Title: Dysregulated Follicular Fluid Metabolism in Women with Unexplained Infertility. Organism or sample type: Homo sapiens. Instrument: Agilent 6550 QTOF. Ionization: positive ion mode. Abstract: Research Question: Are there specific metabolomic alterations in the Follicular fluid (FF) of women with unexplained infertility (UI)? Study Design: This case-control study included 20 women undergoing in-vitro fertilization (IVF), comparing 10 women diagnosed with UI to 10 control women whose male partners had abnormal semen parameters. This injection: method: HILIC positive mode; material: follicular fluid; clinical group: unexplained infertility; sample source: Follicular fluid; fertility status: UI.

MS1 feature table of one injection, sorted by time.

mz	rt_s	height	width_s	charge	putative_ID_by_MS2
276.1416	739	4.7e4	18	1
309.1282	753	6.2e4	17	-	C11H21N2O8+
275.1203	766	5.6e4	44	-
217.0814	766	1.8e4	44	-
262.1264	780	1.3e4	27	-
402.1460	780	9.6e3	18	-
380.1825	783	1.4e4	253	1
276.0910	789	1.2e4	373	-
146.0431	792	1.1e4	30	-
262.0696	797	2.7e4	676	-
455.1152	797	2.5e4	39	1
295.1298	797	1.5e4	432	-
266.1049	797	8.8e3	413	-
235.0596	801	8.8e5	504	1
366.1663	801	1.5e4	375	1
333.1061	815	2.4e4	426	-
347.0921	819	2.1e4	24	1
217.0483	828	1.1e4	413	-
187.1057	833	1.3e4	27	-
118.0853	842	9.0e4	554	-
130.0850	846	1.6e4	30	1
154.0482	860	1.0e4	158	-
292.1002	864	1.4e4	26	-
310.1110	864	1.1e4	26	-
276.1167	877	8.5e4	20	1	C10H18N3O6+
147.0749	877	2.6e4	25	-
219.0956	877	1.5e4	25	1
397.2084	881	1.5e4	410	-
148.0591	886	1.0e5	25	1
130.0487	886	9.1e4	30	1
283.1296	886	7.5e4	429	1
354.1666	886	3.4e4	426	-
176.0722	886	1.8e4	469	-
309.1452	886	1.2e4	257	1
409.2082	886	1.2e4	362	1
425.2041	886	1.2e4	418	-
494.2606	886	9.1e3	417	1
326.1717	889	2.0e4	400	-
102.0537	889	1.5e4	29	-
212.0929	894	1.6e5	479	1
